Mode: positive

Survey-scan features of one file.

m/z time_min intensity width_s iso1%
576.318 14.58 1.4e1 3 -
540.190 14.59 4.5e1 12 -
641.113 14.59 1.6e1 12 -
182.190 14.59 1.4e1 3 -
540.199 14.60 4.2e1 6 -
115.962 14.60 2.5e1 12 -
141.983 14.62 5.0e1 6 -
594.585 14.62 1.7e1 11 -
602.563 14.62 1.5e1 9 -
550.530 14.63 1.9e1 5 -
485.293 14.63 1.8e1 3 -
1022.451 14.63 1.3e1 5 -
140.997 14.64 4.2e1 4 -
528.326 14.64 1.9e1 5 -
144.981 14.64 1.8e1 7 -
614.519 14.64 1.6e1 4 -
604.566 14.64 1.4e1 4 -
624.646 14.64 1.3e1 2 -
506.253 14.65 4.0e1 12 -
965.531 14.65 3.6e1 14 -
138.978 14.65 2.3e1 3 -
141.956 14.65 2.1e1 5 -
272.098 14.65 1.3e1 3 -
520.477 14.65 1.9e1 3 -
367.622 14.66 4.4e1 3 -
655.327 14.66 3.8e1 3 -
182.965 14.67 3.9e1 6 -
738.375 14.67 3.7e1 2 -
506.464 14.67 2.5e1 6 -
388.140 14.67 2.4e1 2 -
589.433 14.67 1.5e1 3 -
142.993 14.68 2.0e1 6 -
271.597 14.68 1.4e1 5 -
466.426 14.69 2.5e1 11 -
570.511 14.69 2.0e1 6 -
622.617 14.70 2.0e1 6 -
271.094 14.71 5.2e1 9 -
639.114 14.71 3.5e1 14 -
610.621 14.71 1.6e1 10 -
529.369 14.71 1.6e1 3 -
536.512 14.71 2.3e1 9 -
578.561 14.71 2.1e1 10 -
223.980 14.71 1.9e1 3 -
290.609 14.72 3.8e1 9 -
312.262 14.72 2.9e1 5 -
566.557 14.72 2.2e1 4 -
620.607 14.72 2.1e1 7 -
532.483 14.72 1.5e1 5 -
245.884 14.73 2.4e1 3 -
241.890 14.73 2.3e1 5 -
270.600 14.73 2.2e1 5 -
588.536 14.73 1.6e1 4 -
112.516 14.74 4.4e1 14 -
520.481 14.75 2.5e1 6 -
1025.481 14.75 2.3e1 3 -
580.574 14.75 2.1e1 6 -
648.633 14.75 2.0e1 3 -
643.117 14.75 1.3e1 6 -
433.229 14.76 2.5e1 4 -
564.542 14.76 1.7e1 10 -
581.586 14.76 1.3e1 4 -
182.965 14.77 3.7e1 4 -
574.538 14.77 1.4e1 7 -
542.189 14.78 3.0e1 6 -
578.550 14.78 2.7e1 7 -
564.534 14.78 2.4e1 6 46
674.648 14.78 1.6e1 7 -
490.437 14.78 1.4e1 6 -
535.503 14.78 1.4e1 4 -
1022.449 14.78 1.3e1 7 -
485.285 14.79 4.3e1 7 -
685.124 14.79 2.9e1 4 -
634.618 14.79 1.8e1 4 -
622.619 14.80 2.2e1 6 -
271.097 14.81 5.1e1 6 -
641.119 14.81 3.2e1 9 -
524.511 14.81 3.0e1 19 -
539.534 14.81 1.9e1 5 -
498.495 14.81 1.5e1 5 -
544.206 14.81 1.5e1 5 -
354.337 14.82 5.0e1 4 -
965.521 14.82 3.5e1 10 -
616.586 14.82 2.1e1 5 -
114.015 14.82 1.7e1 5 -
987.514 14.82 1.5e1 4 -
577.547 14.82 1.3e1 7 -
449.261 14.82 5.8e1 12 -
494.468 14.82 3.1e1 12 -
521.225 14.82 1.8e1 6 -
101.507 14.82 1.6e1 11 -
686.660 14.82 1.4e1 6 -
578.195 14.83 3.0e1 10 -
1021.456 14.83 2.0e1 15 -
582.589 14.83 1.9e1 5 -
536.502 14.84 2.9e1 7 -
302.980 14.85 6.0e1 7 -
540.200 14.85 5.3e1 3 -
512.227 14.85 1.8e1 6 -
484.467 14.85 1.4e1 5 -
506.254 14.86 4.9e1 11 -
